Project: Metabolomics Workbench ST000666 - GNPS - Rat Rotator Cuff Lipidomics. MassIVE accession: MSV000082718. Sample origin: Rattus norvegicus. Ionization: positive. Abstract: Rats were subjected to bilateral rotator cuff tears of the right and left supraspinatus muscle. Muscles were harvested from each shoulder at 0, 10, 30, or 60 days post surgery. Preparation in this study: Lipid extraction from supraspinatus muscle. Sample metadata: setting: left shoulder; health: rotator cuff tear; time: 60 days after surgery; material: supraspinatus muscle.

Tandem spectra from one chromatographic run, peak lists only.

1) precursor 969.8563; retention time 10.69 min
969.8550 100
940.8279 61
934.7883 3
923.8015 6
884.7715 4
858.7573 2
653.5451 2
641.5488 3
639.5350 4
625.5162 4
619.5614 15
593.5497 5
59.0639 5

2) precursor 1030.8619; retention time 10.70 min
1030.8733 63
1013.8541 3
969.8544 100
969.7511 5
940.8300 16
884.7725 7
685.6111 5
196.0399 4
195.0359 36

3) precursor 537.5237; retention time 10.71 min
537.5226 62
429.3716 100
205.1213 4
191.1072 4
177.0902 3
165.0907 15
163.1100 3

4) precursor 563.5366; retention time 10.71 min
563.5375 100
537.5229 38
429.3703 28
85.1033 1
71.0876 2

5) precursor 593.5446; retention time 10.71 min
593.5479 69
591.5300 100
563.5332 86
537.5245 14
429.3671 8
195.0356 3

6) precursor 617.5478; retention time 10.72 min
617.5468 100
593.5436 71
591.5314 60
563.5352 33
558.1616 3
537.5216 8
429.3747 5
195.0357 3

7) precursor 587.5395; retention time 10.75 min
587.5384 10
561.5219 12
551.4993 100

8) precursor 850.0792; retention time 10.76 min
589.5525 55
587.5389 14
576.5069 17
575.4987 7
561.5232 11
552.5016 8
551.5003 100

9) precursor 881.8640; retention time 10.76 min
879.0320 4
864.8024 4
857.7542 66
608.5579 73
607.5541 88
606.5508 42
605.5478 8
582.5405 49
581.5381 71
580.5290 100
579.5235 96
578.5194 49
577.5170 12
552.5038 4
551.5006 5

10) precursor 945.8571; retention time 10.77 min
945.8549 100
942.8463 13
925.8174 1
647.5948 1
645.5797 3
643.5660 1
641.5454 1
633.5794 1
631.5618 4
629.5483 1
627.5350 1
619.5642 1
605.5486 1
603.5322 3
601.5120 1
599.4987 2
593.5464 1
59.0636 12

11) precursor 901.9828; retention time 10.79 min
892.8304 80
884.7747 8
619.5622 75
605.5474 63
604.5350 19
603.5310 13
602.5183 26
601.5167 14
600.5051 6
593.5475 100
591.5309 60
579.5323 4
577.5168 73
565.5220 6
265.2527 3

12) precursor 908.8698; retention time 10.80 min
905.9611 3
901.8019 38
892.8312 10
891.8182 6
635.5787 6
634.5724 7
633.5701 4
619.5623 6
611.5742 12
610.5719 22
609.5640 55
608.5577 69
607.5498 95
606.5433 100
605.5395 71
604.5342 33
603.5317 9
602.5204 11
601.5201 5
593.5479 7
591.5317 4
580.5259 4
579.5212 6
578.5151 6
577.5138 8

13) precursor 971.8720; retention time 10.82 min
971.8712 100
968.7972 1
956.8608 6
939.8374 3
921.8212 1
685.6107 1
683.5922 2
659.5955 17
657.5776 17
655.5599 2
631.5634 2
629.5464 10
603.5327 2
601.5163 12
575.5010 2
573.4828 1
59.0628 6

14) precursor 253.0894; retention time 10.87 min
253.0883 7
195.0355 100
134.9777 4
116.9686 43
59.0637 40

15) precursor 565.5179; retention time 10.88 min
563.5372 100
537.5222 6
371.0535 38
329.0071 5
195.0355 9

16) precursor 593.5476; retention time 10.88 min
593.5476 100
565.5464 53
563.5384 24
371.0541 15
329.0064 3
195.0358 5

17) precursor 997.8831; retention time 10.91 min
997.8883 69
982.8770 96
965.8469 36
947.8366 3
912.8010 8
709.6058 3
687.6259 13
685.6104 100
683.5946 23
681.5789 11
655.5701 5
653.5532 3
633.5797 11
627.5330 4
605.5469 3
601.5178 6
599.5021 57
59.0642 3

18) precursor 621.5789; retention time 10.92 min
621.5779 100
617.5483 90
617.1760 8
589.5535 72

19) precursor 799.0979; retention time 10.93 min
799.1020 14
645.5779 72
621.5787 65
617.5859 4
617.5483 24
605.0737 35
589.5528 15
587.0579 6
411.0459 100
217.0173 44

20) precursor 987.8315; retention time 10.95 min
987.8271 100
985.8604 32
968.8533 1
949.8154 32
944.8664 3
688.6233 1
686.6111 1
605.5466 3

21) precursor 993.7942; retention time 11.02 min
984.8900 27
967.8711 11
911.7997 23
687.6274 91
685.6115 100
683.5945 4
657.5813 6
629.5482 7
603.5328 9
601.5173 82
349.3470 3

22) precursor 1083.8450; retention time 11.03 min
1083.8425 38
993.8595 100
992.8599 4
911.8038 34
687.6254 15
685.6109 19
601.5171 10
195.0355 34

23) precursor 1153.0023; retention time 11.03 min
1153.0027 100
1117.8473 4
1087.8141 3
1083.9395 14
1083.8475 38
1083.7380 2
1075.7639 2
1057.7540 2
993.8629 41
985.7575 4
984.9031 2
925.8136 3
911.8007 16
879.7427 27
855.7429 9
853.7226 14
851.7065 2
831.7466 2
687.6263 6
685.6089 6
603.5371 4
601.5184 8
599.5004 8
597.4801 4
577.5140 3
575.5011 6
573.4963 2
195.0352 14

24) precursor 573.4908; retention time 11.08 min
573.4857 21
411.0450 15
217.0170 100

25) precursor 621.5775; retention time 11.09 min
621.5778 100
619.6289 1
573.4855 16
411.0441 5
281.2896 1
217.0172 19
57.0730 1

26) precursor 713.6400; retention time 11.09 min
713.6390 96
685.6091 100
685.4177 4
656.6342 7
621.5773 57
573.4797 3
369.3501 42

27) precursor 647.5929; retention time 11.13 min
647.5945 44
593.5761 76
565.5500 100
371.0560 5
369.3517 9

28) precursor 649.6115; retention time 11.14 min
649.6103 100
647.5946 76
593.5767 71
593.3010 2
565.5522 64
371.0512 5
369.3524 9
265.2569 3

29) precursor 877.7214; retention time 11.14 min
877.7096 5
860.7693 4
843.7745 100
838.8145 12
649.6086 15
647.5912 6
606.5541 4
604.5361 53
603.5327 28
593.5756 5
580.5378 12
579.5344 9
578.5209 62
577.5161 34
576.5041 21
575.5005 11
565.5526 35
551.4988 4
537.5237 6

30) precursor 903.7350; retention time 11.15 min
886.7892 7
877.7973 100
843.7725 17
606.5515 18
605.5432 12
604.5358 78
603.5316 41
602.5198 17
601.5154 9
580.5335 6
579.5338 5
578.5197 31
577.5155 15
576.5040 11
575.5015 6
565.5525 4

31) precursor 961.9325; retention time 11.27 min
958.8492 6
944.8677 7
690.6448 8
689.6419 3
688.6293 100
687.6259 41
664.6292 86
663.6260 47
662.6137 41
661.6108 20
660.5985 26
659.5941 13
606.5508 3
604.5360 30
603.5322 18
578.5201 11
577.5156 8
576.5048 71
575.5015 49
263.2367 3

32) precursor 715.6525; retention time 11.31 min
715.6559 100
713.6404 88
689.6403 19

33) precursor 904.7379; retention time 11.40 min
887.7980 5
631.5617 8
607.5605 16
606.5519 5
605.5464 100
604.5357 18
603.5313 81
602.5197 7
593.5841 33
577.5166 7

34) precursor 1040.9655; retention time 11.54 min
1040.9554 100
1037.6569 1
1023.9281 5
1005.9181 1
769.7057 1
743.6891 17
741.6739 15
715.6577 1
713.6427 6
685.6109 1
657.5794 1
629.5483 6
601.5170 12

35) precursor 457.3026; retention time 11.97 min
457.3025 78
399.2515 8
396.9877 100
396.9117 4
371.0520 4
355.0008 7
332.9957 15
314.9854 47
263.0781 14
238.9987 7
221.0872 5
217.0184 4
59.0635 18

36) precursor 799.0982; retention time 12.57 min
799.0998 17
781.0801 4
605.0720 35
587.0538 10
411.0453 100
217.0172 55

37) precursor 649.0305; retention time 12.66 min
649.0324 20
630.9898 11
455.0097 100
238.9996 26

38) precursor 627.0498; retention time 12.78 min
627.0520 22
609.0435 48
433.0263 76
393.0346 40
238.9989 100
217.0168 16

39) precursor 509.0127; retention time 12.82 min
509.0095 12
467.0011 4
450.9783 4
448.9916 100
393.0366 22
380.8932 4
364.8997 4
290.9868 5
272.9754 6
217.0176 6

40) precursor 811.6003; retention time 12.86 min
811.6030 27
786.5970 15
617.1772 100
616.1727 17
558.1635 4
184.0728 5

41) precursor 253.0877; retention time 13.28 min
253.0887 9
237.0827 4
195.0358 100
116.9681 36
59.0637 40

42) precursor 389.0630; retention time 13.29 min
389.0644 5
371.0530 20
195.0356 100
116.9680 11

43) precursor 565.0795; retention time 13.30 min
565.0789 5
389.0679 5
371.0529 100
329.0087 13
310.9951 4
195.0349 83

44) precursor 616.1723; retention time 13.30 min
616.1741 83
565.0788 6
557.1807 3
557.1567 7
371.0541 100
353.0448 4
329.0061 17
310.9952 4
195.0359 30

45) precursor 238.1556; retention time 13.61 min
238.1544 43
221.1546 3
196.9184 17
196.1435 21
196.1066 8
196.0382 100
195.9689 7
195.0350 38
193.1577 3
190.9642 5
179.0820 5
177.9563 7
172.9486 3
169.8920 6
155.0796 6
154.9412 12
154.0970 11
154.0616 6
151.0875 5
136.9308 48
135.9812 5
134.9769 6
117.9706 10
116.9681 21
84.0823 11

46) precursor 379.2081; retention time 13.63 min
336.9864 7
336.9569 10
321.2174 7
318.9777 8
311.9125 9
296.0403 7
293.0205 7
292.9882 8
276.9759 13
275.0111 29
274.9724 7
256.9995 11
256.9652 8
250.9736 16
249.0738 12
238.1519 18
238.0868 24
234.9591 10
232.9635 65
214.9526 62
196.9183 7
196.1064 9
196.0394 26
195.0339 18
172.9421 17
154.9336 7
149.0230 100
143.1547 21

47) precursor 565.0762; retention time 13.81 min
565.0786 7
371.0531 100
329.0066 15
310.9955 6
195.0351 27

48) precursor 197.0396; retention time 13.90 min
197.0405 100
173.9921 3
169.8934 17
155.9788 9
155.1168 5
155.0814 41
155.0443 5
154.9783 4
154.9085 4
137.9040 8
137.1078 3
137.0700 2
136.9313 13
118.9786 3
117.9697 4
116.9680 26
114.9517 3
113.0354 8
88.9378 6
69.9633 2
59.0629 5

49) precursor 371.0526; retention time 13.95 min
371.0523 100
353.0467 7
329.0063 29
311.0003 18
294.9996 3
287.0144 4
269.0031 19
268.9493 9
250.9925 5
195.0352 99
184.8551 5
146.8724 4
116.9687 7
59.0632 5
